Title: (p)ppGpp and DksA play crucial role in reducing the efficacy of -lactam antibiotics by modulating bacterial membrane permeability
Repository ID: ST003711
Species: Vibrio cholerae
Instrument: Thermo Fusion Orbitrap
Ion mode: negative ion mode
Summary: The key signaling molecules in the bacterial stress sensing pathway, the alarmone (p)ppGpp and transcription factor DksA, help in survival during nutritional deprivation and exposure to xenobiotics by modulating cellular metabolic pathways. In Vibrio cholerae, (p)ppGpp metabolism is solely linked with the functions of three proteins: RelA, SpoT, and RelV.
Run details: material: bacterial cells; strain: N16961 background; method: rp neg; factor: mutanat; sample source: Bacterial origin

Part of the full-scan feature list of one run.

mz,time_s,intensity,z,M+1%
410.027,122,3.1e3,-,-
91.054,122,2.9e3,-,-
188.056,124,2.5e4,-,-
420.841,124,1.5e4,-,-
314.005,124,1.2e4,-,-
215.104,124,1.1e4,-,-
146.961,124,9.6e3,-,-
309.013,124,8.3e3,-,-
208.932,124,7.8e3,-,-
325.901,124,7.1e3,-,-
384.936,124,5.8e3,-,-
367.907,124,5.6e3,-,-
492.806,124,5.5e3,-,-
343.894,124,5.4e3,-,-
396.891,124,5.0e3,-,-
228.007,124,4.8e3,-,-
296.948,124,4.8e3,-,-
306.919,124,4.2e3,-,-
190.888,124,4.2e3,-,-
171.006,124,3.3e3,-,-
267.999,125,2.1e4,-,-
316.948,125,1.1e4,-,-
123.946,125,1.0e4,-,-
443.866,125,7.8e3,-,-
168.949,125,6.6e3,-,-
330.995,125,5.1e3,-,-
134.988,125,4.9e3,-,-
247.893,125,4.5e3,-,-
273.884,125,2.8e3,-,-
155.865,127,5.2e3,-,-
336.891,127,3.2e3,-,-
373.210,129,7.1e3,-,-
391.900,129,5.5e3,-,-
196.853,129,4.5e3,-,-
155.010,129,4.1e3,-,-
355.945,131,2.8e4,-,-
251.913,131,2.6e4,-,-
300.992,131,2.5e4,-,-
218.945,131,2.4e4,-,-
278.932,131,2.3e4,-,-
206.915,131,2.0e4,-,-
282.971,131,1.7e4,-,-
423.933,131,1.5e4,-,-
259.947,131,1.4e4,-,-
397.917,131,1.3e4,-,-
282.841,131,1.2e4,-,-
268.903,131,1.2e4,-,-
268.959,131,1.1e4,-,-
378.869,131,1.1e4,-,-
284.932,131,1.1e4,-,-
298.930,131,1.0e4,-,-
245.878,131,1.0e4,-,-
239.889,131,9.7e3,-,-
220.940,131,8.7e3,-,-
328.915,131,7.9e3,-,-
291.966,131,7.5e3,-,-
236.978,131,7.4e3,-,-
253.910,131,7.4e3,-,-
172.954,131,6.0e3,-,-
430.894,131,4.9e3,-,-
285.950,131,4.0e3,-,-
161.914,131,3.1e3,-,-
232.988,132,3.3e4,-,-
200.972,132,3.0e4,-,-
329.929,132,3.0e4,-,-
204.993,132,2.6e4,-,-
257.948,132,2.3e4,-,-
274.976,132,1.9e4,-,-
223.979,132,1.7e4,-,-
199.942,132,1.6e4,-,-
301.896,132,1.6e4,-,-
184.994,132,1.5e4,-,-
256.937,132,1.5e4,-,-
176.975,132,1.4e4,-,-
236.969,132,1.4e4,-,-
196.960,132,1.3e4,-,-
288.965,132,1.3e4,-,-
275.866,132,1.2e4,-,-
151.026,132,1.2e4,-,-
117.003,132,1.1e4,-,-
265.919,132,1.0e4,-,-
233.934,132,8.9e3,-,-
139.001,132,8.7e3,-,-
286.932,132,8.3e3,-,-
325.935,132,6.0e3,-,-
222.963,132,5.8e3,-,-
194.856,132,5.2e3,-,-
226.824,132,4.7e3,-,-
336.947,132,4.4e3,-,-
252.994,132,4.3e3,-,-
259.956,132,4.1e3,-,-
198.957,132,3.9e3,-,-
325.089,134,2.5e4,-,-
216.877,134,2.0e4,-,-
204.034,134,2.0e4,-,-
554.124,134,1.3e4,-,-
284.838,134,8.8e3,-,-
298.070,134,6.5e3,-,-
246.977,134,6.5e3,-,-
226.016,134,3.9e3,-,-
308.099,136,2.5e4,1,12
91.014,136,1.3e4,-,-
189.040,136,9.3e3,-,-
262.093,136,8.4e3,-,-
389.079,136,5.5e3,-,-
195.855,136,3.7e3,-,-
163.897,138,1.2e4,-,-
346.056,138,1.1e4,-,-
219.931,138,6.8e3,-,-
144.030,138,5.2e3,-,-
188.942,138,4.3e3,-,-
329.839,138,3.4e3,-,-
257.914,139,3.0e4,-,-
146.923,139,2.6e4,-,-
275.880,139,2.3e4,-,-
125.873,139,2.1e4,-,-
420.841,139,1.3e4,-,-
219.863,139,8.7e3,-,-
295.905,139,7.7e3,-,-
209.935,139,6.0e3,-,-
196.944,139,5.5e3,-,-
291.884,139,5.3e3,-,-
183.913,139,4.0e3,-,-
309.870,139,4.0e3,-,-
229.874,141,3.2e4,-,-
275.919,141,1.1e4,-,-
421.884,141,6.6e3,-,-
370.886,141,5.5e3,-,-
134.988,141,5.3e3,-,-
286.909,141,5.2e3,-,-
342.825,141,5.0e3,-,-
365.849,141,4.4e3,-,-
377.844,141,4.3e3,-,-
247.885,141,3.8e3,-,-
536.823,141,3.8e3,-,-
124.894,141,3.5e3,-,-
345.894,141,3.0e3,-,-
387.876,141,2.9e3,-,-
191.931,141,2.8e3,-,-
269.212,141,2.4e3,-,-
150.983,143,1.7e4,-,-
218.067,143,1.2e4,-,-
292.909,143,9.6e3,-,-
203.844,143,5.7e3,-,-
168.949,143,5.0e3,-,-
533.174,143,4.8e3,-,-
291.865,143,3.6e3,-,-
94.995,143,3.4e3,-,-
173.118,143,3.1e3,-,-
327.877,143,2.9e3,-,-
248.054,145,2.1e4,-,-
72.993,145,2.0e4,-,-
180.067,145,1.3e4,-,-
90.993,145,1.3e4,-,-
424.818,145,9.7e3,-,-
153.900,145,5.7e3,-,-
343.867,145,4.7e3,-,-
174.887,145,3.7e3,-,-
369.861,145,3.6e3,-,-
257.857,145,2.8e3,-,-
135.902,147,1.8e4,-,-
226.909,147,1.7e4,-,-
130.051,147,1.2e4,-,-
320.904,147,8.5e3,-,-
324.989,147,6.4e3,-,-
311.050,147,6.2e3,-,-
395.865,147,4.8e3,-,-
301.918,147,4.6e3,-,-
369.844,147,4.4e3,-,-
273.146,147,4.2e3,-,-
192.959,147,3.8e3,-,-
257.919,147,3.4e3,-,-
238.025,147,3.3e3,-,-
410.812,147,3.3e3,-,-
146.923,148,3.1e4,-,-
116.035,148,2.8e4,-,-
306.058,148,2.2e4,-,-
256.893,148,1.4e4,-,-
275.010,148,9.8e3,-,-
263.956,148,4.7e3,-,-
443.831,148,4.3e3,-,-
199.887,148,4.0e3,-,-
311.852,148,3.6e3,-,-
90.953,148,3.5e3,-,-
182.955,148,3.1e3,-,-
324.846,148,2.6e3,-,-
279.039,150,1.2e4,-,-
156.895,150,3.7e3,-,-
110.025,150,2.9e3,-,-
161.913,150,2.5e3,-,-
224.921,152,2.1e4,-,-
187.874,152,1.5e4,-,-
173.926,152,1.1e4,-,-
91.235,152,5.5e3,-,-
375.844,152,5.1e3,-,-
182.900,152,4.3e3,-,-
323.910,152,3.8e3,-,-
226.901,152,3.3e3,-,-
158.893,152,3.3e3,-,-
193.012,154,2.1e4,-,-
